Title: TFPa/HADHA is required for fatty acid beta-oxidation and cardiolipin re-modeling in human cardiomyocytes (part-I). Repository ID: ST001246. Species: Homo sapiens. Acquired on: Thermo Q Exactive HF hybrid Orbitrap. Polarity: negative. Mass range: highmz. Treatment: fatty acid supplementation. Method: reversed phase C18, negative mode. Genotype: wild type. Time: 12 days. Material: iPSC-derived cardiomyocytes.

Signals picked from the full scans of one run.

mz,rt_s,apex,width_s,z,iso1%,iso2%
1489.5987,284,3.2e4,3,-,-,-
1510.6139,284,3.0e4,2,2,194,-
1553.5745,284,3.0e4,3,-,-,-
1498.6088,284,2.5e4,2,-,-,-
1860.3534,284,2.5e4,3,-,-,-
1850.8731,284,2.0e4,2,-,-,-
1927.8410,284,2.0e4,3,2,125,-
1613.0978,284,1.9e4,4,-,-,-
1624.6451,284,1.8e4,2,-,-,-
1539.0941,284,6.1e4,2,-,-,-
1588.1201,284,6.0e4,3,-,-,-
1551.5825,284,4.3e4,3,-,-,-
1538.5653,284,2.7e4,3,-,-,-
1486.6176,284,2.3e4,3,-,-,-
1929.8573,284,2.0e4,3,1,86,-
1486.0820,284,2.0e4,2,-,-,-
1536.0956,284,1.9e4,2,-,-,-
1615.0759,284,1.9e4,5,-,-,-
1439.0655,284,1.9e4,2,-,-,-
1717.0383,284,1.8e4,2,-,-,-
1353.0020,284,1.7e4,3,1,100,-
1516.1201,285,2.5e4,2,-,-,-
1610.0987,285,7.1e4,2,1,89,51
1450.8369,285,2.3e4,2,2,156,-
1557.1382,285,2.1e4,3,-,-,-
1666.1152,285,1.9e4,3,-,-,-
1634.1067,285,1.9e4,2,1,85,-
1716.0355,285,1.9e4,2,-,-,-
1276.8030,285,1.9e4,2,-,-,-
1965.3312,285,2.9e4,4,1,135,87
1331.2681,285,2.8e4,2,1,34,-
1496.0895,286,1.1e5,2,1,97,69
1482.0751,286,5.1e4,2,1,85,46
1649.0682,286,3.7e4,2,1,85,-
1379.9992,286,2.9e4,10,-,-,-
1330.7660,286,2.6e4,2,1,68,-
1552.0961,286,2.3e4,3,1,72,-
1593.0912,286,9.0e4,3,-,-,-
1500.0652,286,6.3e4,2,1,59,-
1379.0157,286,2.8e4,3,-,-,-
1625.1057,286,2.6e4,1,-,-,-
1579.1061,286,2.5e4,3,-,-,-
1616.1487,287,3.5e4,2,-,-,-
1699.0686,287,2.3e4,1,-,-,-
1582.1372,287,2.0e4,2,1,79,-
1635.0556,287,1.8e4,1,-,-,-
1664.1471,287,1.8e4,1,-,-,-
1498.0645,287,9.5e4,2,1,85,-
1341.8034,287,7.7e4,2,1,69,31
1675.0948,287,5.0e4,2,1,82,90
1723.0934,287,4.4e4,2,1,93,107
1651.0922,287,4.3e4,2,1,99,-
1687.1048,287,4.1e4,2,1,103,58
1749.1107,287,4.1e4,2,1,100,-
1673.0791,287,2.6e4,2,1,103,-
1582.0290,287,2.5e4,2,1,78,61
1699.0898,287,2.2e4,1,-,-,-
1584.1328,287,2.1e4,3,1,107,-
1667.1150,287,2.0e4,4,1,105,-
1783.1150,287,2.0e4,1,1,95,77
1581.0691,287,1.8e4,3,-,-,-
1327.7854,287,1.8e4,2,1,81,53
1590.0824,287,1.1e5,2,1,93,75
1776.1373,287,1.0e5,2,1,110,77
1991.3431,287,9.1e4,2,1,116,72
1604.1194,287,6.9e4,2,1,83,59
1577.0862,287,4.7e4,2,1,75,-
1824.1341,287,4.6e4,1,1,112,65
1828.1691,287,4.5e4,2,1,101,63
1598.1411,287,4.1e4,2,-,-,-
1798.1189,287,4.1e4,1,1,86,64
1607.0934,287,4.0e4,2,-,-,-
1658.0757,287,3.7e4,2,1,70,59
1405.0283,287,3.4e4,3,1,87,-
1562.0463,287,3.2e4,1,1,65,-
1705.1077,287,2.9e4,1,-,-,-
1661.1006,287,2.9e4,2,1,87,-
1617.1473,287,2.8e4,2,-,-,-
1611.0691,287,2.4e4,1,1,82,-
1713.1184,287,2.2e4,2,1,105,66
1650.1422,287,1.9e4,1,-,-,-
1683.0865,287,1.7e4,3,1,91,-
1769.0976,287,1.7e4,2,1,126,97
1315.7897,287,1.7e4,2,-,-,-
1631.0508,287,1.7e4,2,1,117,88
1452.0408,287,8.2e4,2,-,-,-
1494.0457,287,7.0e4,2,1,78,-
1635.0819,287,3.7e4,2,1,119,79
1534.0379,287,1.8e4,2,1,119,109
1751.1279,288,5.6e4,3,1,128,76
1640.1090,288,9.9e4,2,1,103,-
1548.0803,288,8.5e4,3,1,96,70
1453.0450,288,8.0e4,2,1,51,65
1654.1246,288,7.8e4,3,1,92,-
1616.0849,288,3.3e4,2,1,85,-
1481.1287,288,2.4e4,2,1,87,33
1737.1215,288,1.9e4,2,1,104,74
1731.1253,288,1.7e4,3,1,63,-
1616.0664,288,3.3e4,2,1,85,-
1585.0490,288,2.1e4,1,-,-,-
